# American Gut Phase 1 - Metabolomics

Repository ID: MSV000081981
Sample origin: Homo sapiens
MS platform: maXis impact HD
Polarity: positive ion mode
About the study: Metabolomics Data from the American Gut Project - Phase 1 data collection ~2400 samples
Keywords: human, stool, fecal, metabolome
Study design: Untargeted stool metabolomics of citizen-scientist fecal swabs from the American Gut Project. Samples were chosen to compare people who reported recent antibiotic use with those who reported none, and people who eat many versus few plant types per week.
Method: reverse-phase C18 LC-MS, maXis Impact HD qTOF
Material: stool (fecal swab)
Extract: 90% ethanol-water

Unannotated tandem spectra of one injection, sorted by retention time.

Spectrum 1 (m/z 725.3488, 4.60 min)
(133.0894, 12)
(180.1033, 21)
(203.1109, 10)
(235.0999, 9)
(257.0709, 9)
(274.0848, 9)
(299.1500, 9)
(301.1555, 14)
(355.1329, 17)
(359.2185, 9)
(385.0959, 9)
(398.1151, 11)
(415.1601, 9)
(429.1751, 10)
(431.1883, 9)
(444.1640, 9)
(448.1882, 12)
(456.2796, 11)
(457.1748, 20)
(458.1850, 11)
(461.2128, 9)
(474.1836, 17)
(475.1885, 100)
(476.1941, 22)
(477.1936, 11)
(484.2327, 14)
(529.2656, 11)
(552.3008, 13)
(555.7816, 11)
(583.2558, 11)
(596.7070, 14)
(600.2672, 37)
(601.2943, 17)
(602.2696, 13)
(602.3065, 21)
(725.3571, 61)

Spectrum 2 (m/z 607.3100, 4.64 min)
(142.0249, 4)
(148.0769, 17)
(150.0890, 7)
(166.0870, 17)
(168.1022, 18)
(170.0999, 5)
(177.1185, 5)
(212.0995, 3)
(217.1315, 4)
(227.1156, 7)
(229.1321, 28)
(231.1506, 4)
(233.1631, 4)
(255.1175, 7)
(271.1453, 25)
(272.1508, 7)
(273.1252, 16)
(274.1267, 6)
(276.1983, 4)
(289.1569, 100)
(290.1616, 15)
(291.1730, 24)
(293.1839, 33)
(294.1879, 8)
(330.1611, 4)
(331.1684, 3)
(344.1744, 3)
(421.1956, 4)
(434.2006, 4)
(462.2000, 6)
(467.2143, 4)
(484.2358, 4)
(590.2886, 4)
(591.3141, 5)
(605.2975, 21)
(607.3153, 15)

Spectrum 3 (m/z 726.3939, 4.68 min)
(120.0845, 18)
(133.0862, 19)
(145.1051, 18)
(201.0344, 20)
(234.1171, 18)
(289.1859, 20)
(314.0875, 16)
(317.1919, 21)
(328.1211, 17)
(342.1551, 25)
(343.1771, 19)
(345.0464, 17)
(346.1451, 20)
(358.1912, 20)
(360.1662, 21)
(375.2274, 16)
(402.1844, 26)
(419.1864, 18)
(429.1794, 22)
(453.2226, 20)
(466.2434, 28)
(474.1895, 19)
(475.2071, 31)
(476.2169, 51)
(477.2261, 22)
(599.2858, 39)
(600.3011, 100)
(601.3002, 42)
(602.2966, 49)
(658.7661, 18)
(661.2146, 21)
(706.2799, 17)
(722.4252, 19)
(723.3560, 18)
(723.7739, 17)
(724.3695, 93)

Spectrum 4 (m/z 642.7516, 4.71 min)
(133.0850, 15)
(177.1124, 7)
(183.1021, 6)
(213.1169, 9)
(221.1380, 6)
(254.1113, 5)
(255.1456, 8)
(257.1373, 6)
(273.1560, 6)
(274.1608, 7)
(283.1463, 8)
(287.1328, 5)
(299.1533, 5)
(301.1570, 65)
(302.1493, 10)
(303.1295, 8)
(303.1792, 6)
(304.1402, 5)
(314.0845, 5)
(328.1428, 9)
(329.1494, 16)
(343.1647, 9)
(345.1795, 7)
(414.1803, 7)
(425.2689, 6)
(429.1621, 17)
(430.1584, 6)
(430.1820, 5)
(431.1845, 12)
(432.1830, 8)
(516.2336, 100)
(517.2397, 16)
(532.1581, 6)
(629.2711, 7)
(631.3667, 7)
(639.2999, 6)

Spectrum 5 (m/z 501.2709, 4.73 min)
(89.0589, 12)
(112.1161, 8)
(116.0721, 11)
(126.0935, 7)
(129.0674, 9)
(144.0764, 8)
(159.1232, 12)
(170.0598, 17)
(177.1059, 10)
(180.0965, 7)
(183.0901, 13)
(183.1171, 7)
(184.0761, 100)
(185.0808, 12)
(194.1418, 8)
(211.0826, 11)
(236.0406, 7)
(243.1526, 8)
(291.1754, 13)
(313.2227, 8)
(315.1668, 30)
(342.1809, 34)
(343.1830, 12)
(368.1190, 9)
(405.2826, 7)
(439.2855, 9)
(443.1956, 7)
(449.1555, 9)
(452.7484, 8)
(456.2444, 9)
(462.2663, 18)
(481.3102, 37)
(482.3134, 9)
(499.3119, 63)
(499.3628, 18)
(501.2778, 24)

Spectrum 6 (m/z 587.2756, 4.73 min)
(124.0756, 11)
(139.1105, 8)
(154.8414, 8)
(154.9463, 8)
(242.1395, 9)
(256.1566, 9)
(265.1582, 8)
(286.1254, 8)
(297.1182, 8)
(299.1441, 100)
(300.1378, 18)
(328.1388, 9)
(330.7684, 8)
(332.3666, 11)
(342.1824, 9)
(343.1639, 9)
(346.1862, 11)
(397.6931, 11)
(406.2063, 13)
(425.2085, 9)
(441.2468, 9)
(461.2474, 9)
(462.2380, 9)
(466.2260, 13)
(508.2452, 8)
(515.7027, 10)
(527.2687, 12)
(531.1098, 9)
(540.1793, 10)
(558.0197, 12)
(567.2977, 8)
(584.4078, 9)
(585.1228, 10)
(585.2860, 23)
(585.3851, 9)
(587.2832, 97)

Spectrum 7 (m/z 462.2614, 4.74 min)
(86.0620, 56)
(88.0425, 46)
(126.0022, 54)
(135.1024, 43)
(141.1051, 60)
(163.0774, 65)
(164.0328, 43)
(164.1003, 43)
(173.0884, 43)
(181.0871, 43)
(183.1133, 68)
(187.1540, 49)
(189.0858, 59)
(197.1016, 51)
(215.1418, 44)
(228.0984, 49)
(234.1241, 46)
(235.1449, 43)
(257.1499, 57)
(265.1608, 70)
(290.0828, 52)
(297.1840, 65)
(356.2550, 67)
(367.2267, 46)
(367.2436, 46)
(370.6964, 65)
(381.2803, 71)
(403.2690, 44)
(416.2781, 71)
(427.2923, 68)
(431.2591, 52)
(440.1975, 54)
(444.2635, 67)
(446.7351, 51)
(454.2294, 100)
(454.7291, 97)

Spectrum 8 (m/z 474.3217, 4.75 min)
(87.0453, 12)
(102.0536, 10)
(121.0694, 10)
(161.1295, 10)
(165.0844, 9)
(172.0887, 10)
(182.1202, 12)
(183.1177, 9)
(199.0508, 15)
(208.1346, 10)
(211.1101, 11)
(225.0366, 9)
(232.1234, 11)
(303.1862, 10)
(311.2171, 9)
(314.1357, 27)
(315.1927, 11)
(316.1423, 13)
(325.1833, 14)
(331.1921, 9)
(348.2118, 9)
(349.1328, 10)
(393.2079, 10)
(400.7597, 10)
(412.3196, 12)
(428.3021, 13)
(439.2089, 11)
(441.2156, 11)
(446.4812, 10)
(453.2739, 9)
(459.2216, 9)
(459.2695, 14)
(471.2664, 11)
(471.3270, 12)
(472.3392, 76)
(474.3238, 100)

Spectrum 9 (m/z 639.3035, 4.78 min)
(213.1052, 5)
(240.1269, 5)
(242.1395, 6)
(255.1476, 11)
(257.1301, 21)
(259.1452, 7)
(269.1281, 8)
(271.1360, 6)
(273.1616, 17)
(284.1534, 6)
(285.1257, 13)
(287.1366, 8)
(288.1490, 9)
(289.1536, 5)
(300.1470, 13)
(301.1537, 100)
(302.1591, 30)
(303.1384, 6)
(303.1695, 9)
(313.1172, 7)
(315.1345, 5)
(328.1379, 7)
(329.1487, 19)
(343.1616, 5)
(371.1618, 6)
(401.1756, 8)
(413.1676, 10)
(429.1674, 56)
(430.1727, 23)
(431.1782, 31)
(432.1837, 11)
(433.1935, 5)
(516.2355, 92)
(517.2360, 19)
(637.2852, 42)
(639.3016, 80)

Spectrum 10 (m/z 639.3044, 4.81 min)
(175.0947, 6)
(192.0985, 5)
(209.1294, 7)
(241.1299, 8)
(255.1496, 7)
(257.1270, 9)
(273.1586, 16)
(274.1512, 6)
(285.1257, 6)
(286.1306, 7)
(289.1669, 5)
(301.1554, 80)
(302.1572, 15)
(303.1351, 16)
(303.1738, 8)
(317.1573, 5)
(319.1318, 7)
(320.1671, 6)
(328.1419, 15)
(329.1467, 12)
(344.1761, 6)
(345.1795, 7)
(347.1647, 6)
(371.1690, 8)
(376.3181, 5)
(429.1598, 30)
(430.1704, 12)
(431.1842, 30)
(432.1816, 8)
(438.2038, 5)
(516.2354, 38)
(517.2381, 9)
(604.2722, 5)
(636.2916, 16)
(637.2871, 67)
(639.3031, 100)

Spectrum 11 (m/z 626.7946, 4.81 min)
(211.1247, 12)
(212.9180, 5)
(271.1412, 5)
(285.1593, 18)
(329.1543, 6)
(343.1659, 78)
(344.1735, 100)
(345.1759, 21)
(346.1790, 5)
(361.0922, 6)
(407.0919, 12)
(423.0899, 9)
(425.0971, 8)
(456.1303, 5)
(466.2307, 12)
(468.2483, 20)
(469.2542, 14)
(470.2590, 7)
(514.1511, 6)
(528.1450, 10)
(529.1472, 6)
(530.1609, 21)
(531.1663, 7)
(532.1606, 16)
(533.1660, 8)
(534.1602, 8)
(548.1765, 6)
(591.3170, 31)
(592.3218, 8)
(593.3309, 90)
(594.3383, 40)
(595.3477, 21)
(596.3467, 5)
(623.0299, 42)
(624.0314, 32)
(625.0359, 5)

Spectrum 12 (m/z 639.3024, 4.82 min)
(164.1086, 3)
(209.1253, 3)
(227.1203, 3)
(229.1355, 3)
(241.1377, 3)
(242.1389, 3)
(257.1304, 7)
(269.1292, 4)
(271.1428, 4)
(273.1590, 9)
(283.1401, 3)
(284.1569, 3)
(285.1241, 7)
(287.1343, 4)
(288.1424, 3)
(299.1373, 4)
(301.1545, 64)
(302.1596, 11)
(303.1332, 9)
(328.1446, 13)
(329.1527, 9)
(339.1292, 3)
(371.1573, 3)
(401.1730, 3)
(413.1656, 6)
(429.1633, 36)
(430.1710, 9)
(431.1813, 27)
(432.1838, 8)
(516.2353, 21)
(517.2363, 8)
(518.2430, 3)
(621.2852, 6)
(636.2824, 3)
(637.2899, 45)
(639.3016, 100)

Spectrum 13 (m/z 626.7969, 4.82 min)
(211.1198, 7)
(271.1457, 7)
(285.1599, 22)
(289.9411, 5)
(301.1526, 5)
(343.1656, 62)
(344.1732, 71)
(345.1788, 25)
(346.1754, 6)
(361.0911, 8)
(362.0921, 7)
(363.0902, 8)
(405.0840, 14)
(407.0822, 7)
(423.0938, 8)
(425.0844, 6)
(466.2292, 6)
(468.2498, 16)
(469.2516, 12)
(470.2661, 16)
(471.2746, 5)
(528.1519, 6)
(530.1638, 14)
(531.1733, 6)
(532.1598, 17)
(533.1667, 7)
(534.1721, 11)
(548.1687, 9)
(591.3190, 8)
(592.3242, 12)
(593.3319, 100)
(594.3393, 31)
(595.3435, 12)
(596.3549, 6)
(623.0298, 37)
(624.0345, 31)

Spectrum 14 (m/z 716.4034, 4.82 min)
(219.0398, 8)
(239.0328, 9)
(239.1305, 14)
(240.1228, 9)
(245.0860, 10)
(258.1386, 9)
(271.1449, 8)
(283.1445, 14)
(301.1563, 54)
(308.1211, 9)
(329.0648, 8)
(365.1848, 8)
(383.1919, 9)
(392.2042, 12)
(406.2001, 17)
(447.2024, 9)
(464.2227, 33)
(465.2261, 32)
(466.2350, 31)
(467.2439, 22)
(486.2996, 11)
(533.3074, 14)
(587.2819, 10)
(589.3029, 55)
(590.3042, 28)
(591.3123, 100)
(592.3219, 34)
(614.7831, 8)
(654.8444, 9)
(693.3251, 9)
(701.1544, 10)
(705.9307, 8)
(713.2484, 11)
(713.2955, 11)
(714.3826, 70)
(716.3957, 74)

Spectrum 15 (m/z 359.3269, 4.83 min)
(124.0791, 4)
(126.0897, 4)
(127.0921, 4)
(133.1005, 5)
(135.0813, 5)
(151.1035, 5)
(155.0995, 6)
(163.0492, 4)
(164.0009, 5)
(172.0443, 4)
(183.1007, 4)
(183.1793, 4)
(190.1660, 8)
(202.0809, 6)
(203.1847, 4)
(212.1846, 4)
(221.0966, 5)
(240.2321, 100)
(241.2294, 18)
(242.2296, 6)
(249.1049, 5)
(249.1436, 4)
(252.1825, 4)
(257.1027, 4)
(259.0313, 6)
(263.1440, 4)
(295.1521, 5)
(296.0851, 4)
(298.1585, 5)
(299.2052, 7)
(300.2023, 4)
(323.2090, 7)
(325.2277, 6)
(348.6955, 7)
(349.1912, 7)
(359.3297, 100)

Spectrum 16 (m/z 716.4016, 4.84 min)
(180.0965, 8)
(198.1283, 8)
(199.1045, 8)
(213.0985, 14)
(222.0476, 9)
(229.0890, 8)
(255.1603, 8)
(265.1686, 8)
(280.1217, 9)
(291.1808, 8)
(301.1512, 34)
(332.1694, 13)
(333.1831, 15)
(345.2114, 12)
(348.1165, 8)
(351.6797, 8)
(385.1978, 14)
(392.2020, 19)
(406.2086, 18)
(407.2206, 8)
(415.2535, 10)
(446.3107, 11)
(448.2256, 8)
(464.2211, 42)
(464.2848, 8)
(465.2194, 41)
(466.2284, 20)
(531.3086, 9)
(536.1566, 9)
(589.3027, 89)
(590.3066, 59)
(591.3162, 100)
(592.3357, 47)
(597.2933, 8)
(714.3815, 99)
(716.4017, 97)

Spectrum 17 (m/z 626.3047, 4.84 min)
(225.1376, 4)
(245.9362, 5)
(247.9331, 4)
(271.1416, 4)
(285.1621, 8)
(289.9423, 6)
(331.9533, 4)
(343.1665, 23)
(344.1715, 30)
(345.1811, 21)
(363.0916, 4)
(406.0840, 4)
(407.0750, 5)
(413.9771, 5)
(423.0920, 4)
(468.2527, 4)
(469.2564, 6)
(470.2665, 7)
(471.2715, 4)
(477.0027, 4)
(530.1640, 6)
(532.1688, 8)
(533.1720, 4)
(534.1599, 5)
(541.0100, 7)
(559.0170, 5)
(591.3144, 6)
(592.3291, 4)
(593.3345, 33)
(594.3391, 14)
(595.3465, 26)
(596.3497, 5)
(597.3528, 4)
(622.0255, 7)
(623.0325, 100)
(624.0362, 31)

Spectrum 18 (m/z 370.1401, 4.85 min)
(81.0685, 9)
(101.1032, 7)
(130.0908, 9)
(152.1109, 7)
(167.0642, 15)
(168.0622, 8)
(185.0721, 24)
(194.1136, 8)
(195.0556, 12)
(213.0647, 19)
(229.0647, 9)
(229.9190, 7)
(236.0857, 18)
(248.1712, 11)
(260.1086, 9)
(268.0650, 7)
(269.1259, 7)
(278.1314, 8)
(306.1270, 35)
(307.1369, 10)
(311.0746, 10)
(318.7030, 7)
(324.1297, 46)
(325.1356, 25)
(338.7200, 7)
(343.9709, 7)
(347.7289, 7)
(348.3750, 7)
(348.6668, 7)
(351.2965, 7)
(352.0844, 9)
(352.1278, 67)
(353.1238, 22)
(367.9023, 9)
(368.2206, 10)
(370.1373, 100)

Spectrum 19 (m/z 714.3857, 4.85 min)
(87.0438, 8)
(130.0608, 9)
(146.0910, 9)
(166.0823, 9)
(184.9093, 9)
(249.1465, 8)
(253.1688, 7)
(299.1226, 11)
(301.1506, 39)
(333.1866, 7)
(341.1696, 8)
(392.1982, 13)
(406.2133, 11)
(407.1870, 13)
(421.2100, 10)
(448.2404, 13)
(449.0918, 7)
(464.2202, 52)
(465.2170, 28)
(466.2356, 30)
(467.2390, 15)
(477.2881, 9)
(523.7268, 8)
(561.0884, 7)
(587.1441, 8)
(589.3010, 79)
(590.3082, 34)
(591.2701, 9)
(591.3173, 100)
(592.3168, 20)
(609.1479, 8)
(648.2068, 7)
(658.3929, 10)
(696.2878, 8)
(711.2829, 8)
(714.3858, 95)

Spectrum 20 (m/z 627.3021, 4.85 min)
(166.0878, 22)
(212.1309, 9)
(270.1386, 10)
(271.1480, 19)
(285.1613, 23)
(291.9588, 10)
(301.1584, 14)
(343.1652, 55)
(344.1710, 77)
(345.1798, 71)
(346.1911, 12)
(361.0800, 16)
(365.0932, 11)
(405.0741, 12)
(406.0890, 14)
(407.0897, 17)
(409.0847, 12)
(425.1021, 33)
(427.1005, 10)
(429.1004, 9)
(468.2475, 34)
(469.2479, 14)
(470.2650, 30)
(471.2654, 18)
(528.1449, 10)
(530.1586, 19)
(531.1776, 16)
(532.1669, 25)
(534.1604, 11)
(593.3346, 100)
(594.3405, 34)
(595.3458, 85)
(596.3530, 22)
(624.0338, 82)
(625.0447, 12)
(625.2835, 13)

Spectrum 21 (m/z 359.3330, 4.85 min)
(101.0422, 4)
(109.1012, 5)
(125.0956, 5)
(131.0838, 3)
(161.0926, 4)
(166.0864, 5)
(175.1514, 3)
(183.1762, 3)
(185.0977, 3)
(189.0728, 4)
(201.0915, 4)
(206.0782, 5)
(207.0737, 4)
(229.9607, 3)
(240.2312, 100)
(241.2365, 31)
(246.9165, 4)
(253.1772, 3)
(268.1167, 6)
(270.0386, 7)
(272.0291, 3)
(281.1596, 5)
(285.1798, 5)
(295.1568, 14)
(296.1624, 3)
(297.1824, 6)
(299.1297, 5)
(301.1554, 3)
(325.1212, 3)
(329.0620, 3)
(343.1425, 4)
(350.8558, 7)
(357.2168, 3)
(357.7029, 5)
(359.3295, 52)

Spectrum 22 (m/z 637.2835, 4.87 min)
(207.1143, 15)
(213.1410, 7)
(216.1221, 8)
(227.1185, 9)
(241.1336, 10)
(245.1276, 7)
(257.1313, 13)
(269.1304, 6)
(273.1623, 13)
(285.1197, 12)
(288.1465, 6)
(289.1568, 7)
(301.1566, 81)
(302.1574, 20)
(303.1392, 6)
(316.0871, 6)
(318.1350, 6)
(319.1265, 6)
(328.1406, 16)
(329.1505, 9)
(344.1669, 6)
(371.1687, 6)
(374.3046, 22)
(375.3121, 7)
(383.1614, 6)
(401.1647, 6)
(413.1699, 6)
(429.1717, 20)
(431.1835, 32)
(516.2302, 17)
(553.7697, 6)
(559.6072, 6)
(595.3425, 7)
(611.3391, 6)
(635.4154, 12)
(637.2877, 100)

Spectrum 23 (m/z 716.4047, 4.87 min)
(228.1792, 9)
(286.0961, 11)
(299.1374, 14)
(301.1528, 54)
(302.1568, 9)
(315.1338, 10)
(331.1420, 12)
(349.2296, 12)
(392.1979, 11)
(401.1121, 9)
(406.2144, 11)
(421.1945, 11)
(432.1934, 14)
(461.2631, 11)
(464.2180, 25)
(466.2276, 32)
(467.2523, 14)
(468.2355, 14)
(499.2719, 12)
(567.2888, 10)
(587.1939, 11)
(589.3082, 30)
(590.2990, 24)
(591.3094, 100)
(592.3198, 48)
(621.0720, 15)
(630.8482, 9)
(633.1107, 11)
(643.5649, 10)
(657.3610, 16)
(712.4481, 9)
(713.3597, 16)
(713.3958, 11)
(714.3873, 33)
(714.4847, 10)
(716.4042, 69)

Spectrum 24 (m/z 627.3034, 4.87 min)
(166.0873, 20)
(180.1028, 10)
(212.1337, 13)
(283.1486, 12)
(285.1588, 24)
(343.1659, 100)
(344.1740, 90)
(345.1811, 34)
(346.1797, 13)
(363.0953, 18)
(365.0844, 18)
(407.0944, 17)
(409.0855, 15)
(410.0957, 15)
(423.0838, 22)
(466.2411, 17)
(468.2529, 16)
(469.2531, 10)
(470.2654, 58)
(471.1248, 10)
(471.2738, 11)
(477.9962, 11)
(528.1261, 14)
(529.1457, 15)
(530.1652, 16)
(532.1658, 21)
(534.1786, 12)
(591.3210, 13)
(592.3253, 20)
(593.3313, 78)
(594.3371, 32)
(595.3462, 82)
(596.3472, 20)
(624.0314, 70)
(625.0519, 19)
(625.3144, 11)

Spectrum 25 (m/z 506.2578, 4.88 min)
(132.0105, 5)
(172.0419, 2)
(185.1233, 3)
(187.1477, 3)
(195.1156, 2)
(196.1192, 3)
(197.1263, 2)
(210.1310, 3)
(213.1549, 2)
(229.1448, 2)
(289.1530, 2)
(305.2271, 2)
(307.2126, 3)
(321.2222, 4)
(331.2021, 2)
(339.2375, 2)
(366.2425, 2)
(384.2527, 2)
(424.2332, 2)
(426.2274, 2)
(442.2452, 7)
(443.2323, 3)
(444.2484, 2)
(460.2497, 6)
(461.2547, 2)
(470.2496, 3)
(471.2456, 3)
(472.1841, 2)
(473.2927, 2)
(488.2521, 11)
(488.3270, 3)
(489.2491, 3)
(490.2371, 2)
(503.3610, 4)
(504.3245, 8)
(506.2574, 100)

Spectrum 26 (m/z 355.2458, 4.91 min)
(97.0668, 8)
(115.0553, 8)
(132.0970, 10)
(145.1005, 12)
(147.1168, 6)
(186.1326, 9)
(192.1472, 6)
(199.0426, 6)
(215.0712, 10)
(215.1734, 5)
(227.0811, 8)
(231.1428, 11)
(240.2366, 5)
(264.2166, 11)
(283.1178, 6)
(298.1669, 10)
(303.1851, 7)
(313.0073, 4)
(322.2157, 7)
(331.2976, 10)
(336.2222, 7)
(338.7098, 8)
(352.3922, 5)
(353.2367, 6)
(355.2486, 100)

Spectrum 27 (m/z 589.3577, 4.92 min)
(97.1000, 5)
(124.0745, 5)
(169.0796, 3)
(180.1024, 33)
(181.1100, 5)
(182.1103, 3)
(192.1057, 4)
(221.1336, 5)
(243.1256, 5)
(281.1414, 4)
(290.1615, 4)
(299.1393, 12)
(303.1741, 23)
(333.1878, 6)
(343.1666, 14)
(344.1767, 4)
(346.1932, 7)
(407.2085, 4)
(429.2097, 3)
(441.2957, 3)
(463.8279, 5)
(465.2601, 3)
(466.2270, 3)
(468.2465, 7)
(469.1808, 4)
(473.3035, 4)
(531.3442, 6)
(537.7470, 3)
(567.2595, 4)
(584.2488, 4)
(586.0660, 3)
(586.3461, 3)
(587.2898, 13)
(587.3626, 4)
(587.6803, 3)
(589.3552, 100)

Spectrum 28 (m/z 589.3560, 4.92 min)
(132.0713, 3)
(138.0952, 2)
(141.1284, 3)
(160.0706, 2)
(166.0869, 2)
(180.1027, 24)
(203.1239, 3)
(207.1355, 2)
(269.1305, 2)
(282.9889, 2)
(298.6820, 2)
(299.1304, 4)
(303.1681, 22)
(304.1694, 3)
(343.1115, 2)
(343.1625, 7)
(344.1696, 8)
(377.0221, 2)
(406.2096, 3)
(427.0400, 2)
(442.2574, 4)
(467.2117, 2)
(468.2524, 5)
(469.2402, 2)
(477.6882, 2)
(491.2408, 2)
(504.9703, 3)
(531.3486, 8)
(563.6625, 2)
(571.3018, 2)
(586.3356, 3)
(586.4730, 2)
(586.7903, 2)
(587.2944, 9)
(587.4238, 3)
(589.3563, 100)

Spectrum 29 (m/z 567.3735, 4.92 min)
(77.0227, 3)
(85.0650, 3)
(131.0700, 100)
(132.0786, 4)
(178.0499, 4)
(187.0767, 3)
(198.0818, 5)
(203.1248, 29)
(204.1266, 4)
(225.0919, 3)
(254.0254, 3)
(271.1667, 2)
(273.1629, 4)
(285.1854, 3)
(291.1685, 10)
(322.0769, 3)
(360.9943, 3)
(389.2692, 6)
(423.2761, 3)
(424.1622, 2)
(429.2127, 3)
(447.2472, 3)
(454.3180, 3)
(467.2080, 3)
(489.2832, 3)
(500.1474, 2)
(510.3302, 3)
(515.3059, 2)
(523.2195, 4)
(533.7436, 3)
(564.1021, 3)
(564.3090, 4)
(564.3777, 5)
(565.1027, 4)
(565.3421, 11)
(565.3950, 3)

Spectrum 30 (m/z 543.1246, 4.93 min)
(175.1313, 3)
(229.0738, 3)
(249.2053, 3)
(278.0543, 3)
(316.1467, 3)
(360.1669, 3)
(360.2059, 3)
(364.0780, 3)
(367.0887, 3)
(370.0883, 3)
(376.0882, 4)
(377.0763, 3)
(385.0864, 3)
(388.2886, 3)
(396.1118, 5)
(408.0996, 4)
(412.1159, 4)
(420.2226, 6)
(422.0941, 6)
(422.2547, 6)
(423.0994, 5)
(424.0981, 8)
(425.1058, 5)
(426.1119, 3)
(429.1286, 4)
(440.1196, 3)
(452.1009, 5)
(454.0761, 4)
(454.1042, 6)
(482.1264, 6)
(484.1149, 6)
(486.3393, 3)
(500.1103, 4)
(541.1293, 100)
(541.3675, 6)
(543.1262, 59)

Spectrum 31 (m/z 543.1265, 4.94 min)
(135.9961, 3)
(142.9416, 5)
(168.1906, 3)
(216.1071, 3)
(223.2606, 3)
(291.0545, 4)
(302.9161, 2)
(303.1531, 4)
(325.2276, 4)
(326.1573, 3)
(331.2523, 3)
(344.0779, 3)
(361.1710, 3)
(363.1630, 3)
(378.0721, 3)
(381.1112, 3)
(384.0682, 3)
(396.1070, 4)
(409.0772, 2)
(420.2268, 5)
(423.0998, 4)
(424.1099, 7)
(425.1168, 3)
(426.1081, 3)
(439.1072, 2)
(440.1014, 5)
(452.1008, 3)
(453.0902, 4)
(455.1046, 5)
(472.7471, 3)
(474.3539, 3)
(482.1166, 5)
(541.1240, 100)
(541.2772, 4)
(541.3328, 8)
(543.1251, 51)

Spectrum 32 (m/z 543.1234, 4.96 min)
(139.0863, 2)
(162.1289, 2)
(215.0716, 2)
(237.1385, 2)
(263.1563, 2)
(332.1825, 3)
(344.0576, 2)
(360.1483, 2)
(363.1666, 2)
(381.0821, 2)
(395.0805, 2)
(396.1065, 4)
(400.0776, 3)
(409.0842, 2)
(420.2238, 4)
(421.2381, 3)
(423.1045, 6)
(424.1042, 5)
(427.0934, 4)
(447.1895, 3)
(452.1133, 5)
(453.1045, 4)
(454.1128, 2)
(455.1096, 2)
(482.1070, 4)
(483.1045, 2)
(505.3572, 3)
(539.1174, 2)
(540.0084, 2)
(540.3734, 3)
(541.0322, 2)
(541.1263, 100)
(541.2584, 2)
(541.2927, 2)
(541.3553, 6)
(543.1258, 58)

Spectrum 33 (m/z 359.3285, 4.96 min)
(109.1005, 3)
(120.1043, 5)
(139.0778, 2)
(147.0896, 3)
(151.1124, 2)
(163.0458, 2)
(175.1497, 2)
(187.1411, 2)
(201.1635, 3)
(206.1417, 2)
(207.0686, 2)
(224.0173, 2)
(227.1180, 2)
(228.0322, 3)
(234.1567, 4)
(238.9333, 2)
(240.2322, 100)
(241.2346, 7)
(242.2336, 3)
(261.1695, 2)
(263.2386, 2)
(293.6957, 3)
(296.1432, 3)
(297.1977, 2)
(301.6984, 2)
(302.2075, 3)
(324.2916, 3)
(329.2152, 2)
(337.7038, 2)
(338.2058, 2)
(339.2053, 2)
(341.0709, 2)
(343.2426, 2)
(344.2223, 2)
(357.1793, 2)
(359.3252, 47)

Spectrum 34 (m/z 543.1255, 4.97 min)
(83.0925, 2)
(126.0919, 2)
(141.0600, 2)
(142.9399, 3)
(144.0728, 2)
(174.1131, 2)
(177.1105, 2)
(189.1122, 3)
(197.1379, 2)
(270.1407, 2)
(330.1613, 3)
(338.1603, 3)
(349.1401, 2)
(360.1760, 4)
(361.1297, 2)
(377.2446, 4)
(378.0803, 3)
(389.1737, 3)
(392.1923, 2)
(422.2417, 4)
(423.1029, 8)
(424.0970, 6)
(438.0996, 3)
(454.1112, 5)
(458.1023, 2)
(482.1057, 3)
(485.1193, 4)
(500.2261, 2)
(511.1197, 3)
(513.1190, 2)
(515.1364, 3)
(541.0770, 4)
(541.1257, 100)
(541.3156, 2)
(541.3774, 4)
(543.1254, 33)

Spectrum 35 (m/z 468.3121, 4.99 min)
(97.0634, 10)
(107.0838, 8)
(135.1213, 8)
(159.0730, 8)
(169.9133, 7)
(170.0627, 7)
(188.9998, 8)
(201.1607, 11)
(228.1850, 9)
(251.1605, 8)
(275.0775, 9)
(279.0550, 8)
(285.1803, 12)
(291.2021, 8)
(309.1293, 9)
(309.2578, 10)
(315.2010, 8)
(319.1426, 8)
(331.7626, 8)
(337.2307, 8)
(345.1593, 7)
(345.1857, 11)
(383.2606, 7)
(392.2029, 10)
(394.2835, 7)
(402.2647, 8)
(403.1578, 11)
(407.7152, 8)
(425.9787, 9)
(427.7582, 13)
(434.2806, 7)
(450.2928, 12)
(451.2704, 8)
(466.2914, 9)
(466.3301, 13)
(468.3090, 100)

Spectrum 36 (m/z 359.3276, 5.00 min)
(83.0833, 5)
(119.0716, 3)
(120.1011, 5)
(128.0179, 3)
(129.0704, 3)
(164.0213, 2)
(167.1087, 5)
(170.0965, 2)
(183.1731, 8)
(184.1900, 2)
(195.0830, 3)
(202.1686, 3)
(203.1803, 2)
(210.0896, 3)
(213.0753, 2)
(236.0141, 2)
(240.2319, 100)
(241.2355, 14)
(242.2346, 2)
(242.2538, 3)
(245.2246, 2)
(253.0787, 3)
(278.1661, 2)
(282.1570, 2)
(315.0208, 3)
(317.2453, 2)
(332.6702, 2)
(339.2162, 2)
(341.0321, 4)
(342.2217, 3)
(343.2211, 2)
(357.2737, 3)
(359.3262, 51)

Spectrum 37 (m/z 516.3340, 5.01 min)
(89.0617, 8)
(110.0593, 7)
(120.0642, 6)
(133.1004, 13)
(139.0737, 6)
(146.0931, 5)
(169.1104, 8)
(177.1141, 5)
(198.1006, 7)
(213.1630, 9)
(251.2427, 6)
(253.1528, 5)
(375.2548, 7)
(379.2068, 6)
(388.2726, 15)
(398.3176, 6)
(410.7607, 6)
(413.2660, 6)
(413.3062, 8)
(417.2311, 6)
(421.9760, 7)
(429.2249, 6)
(439.2871, 7)
(443.2934, 7)
(447.2473, 19)
(447.3412, 8)
(448.2466, 6)
(453.3364, 6)
(465.2521, 54)
(466.0799, 6)
(466.2595, 22)
(493.2760, 9)
(494.2602, 12)
(498.3191, 7)
(514.2982, 8)
(516.3305, 100)

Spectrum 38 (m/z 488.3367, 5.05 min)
(99.0877, 7)
(126.0878, 5)
(133.0726, 5)
(133.0868, 5)
(185.1335, 5)
(187.1582, 6)
(197.0235, 5)
(203.0982, 5)
(210.1462, 7)
(218.1198, 5)
(219.0636, 6)
(222.1516, 7)
(247.2133, 5)
(254.1843, 5)
(257.1555, 5)
(261.0584, 5)
(271.1671, 5)
(273.1695, 7)
(275.1426, 5)
(294.1235, 5)
(325.1794, 5)
(327.2168, 7)
(333.2537, 6)
(359.3015, 5)
(365.2169, 7)
(366.2765, 5)
(393.0876, 6)
(423.6881, 7)
(435.3018, 5)
(456.3115, 6)
(470.3329, 11)
(472.3456, 7)
(485.3558, 6)
(486.3612, 48)
(486.8200, 5)
(488.3370, 100)

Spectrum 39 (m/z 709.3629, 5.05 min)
(127.1176, 9)
(179.0714, 7)
(215.0589, 8)
(276.6950, 8)
(277.2161, 7)
(296.1187, 7)
(300.1846, 9)
(307.1838, 7)
(320.1859, 8)
(355.2642, 9)
(386.1613, 9)
(399.1341, 7)
(401.1685, 7)
(413.2668, 15)
(419.2081, 7)
(431.1996, 11)
(441.1696, 17)
(442.1934, 10)
(445.2303, 8)
(457.1823, 9)
(459.1920, 100)
(460.2027, 38)
(462.2205, 8)
(478.1201, 7)
(561.3164, 8)
(568.8718, 8)
(584.2734, 17)
(585.2818, 37)
(586.3039, 8)
(608.2936, 7)
(686.8404, 10)
(694.4595, 8)
(706.3409, 8)
(707.3669, 10)
(707.4670, 8)
(709.3549, 41)

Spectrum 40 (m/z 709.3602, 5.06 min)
(109.0697, 8)
(186.0870, 14)
(215.2652, 10)
(259.1135, 9)
(289.1740, 8)
(323.1492, 12)
(328.1507, 10)
(349.1773, 10)
(350.1860, 9)
(373.2053, 11)
(391.2816, 28)
(399.1697, 36)
(400.2078, 11)
(413.1801, 15)
(413.2672, 69)
(414.1772, 9)
(414.2673, 20)
(416.1931, 9)
(427.1064, 10)
(443.2015, 17)
(459.1882, 90)
(460.1972, 31)
(461.1979, 18)
(511.6032, 11)
(553.2863, 10)
(582.2609, 12)
(584.2778, 44)
(585.2853, 31)
(586.2827, 11)
(587.2966, 10)
(598.7848, 9)
(691.3563, 16)
(706.4802, 13)
(707.3407, 15)
(707.3948, 15)
(709.3625, 100)
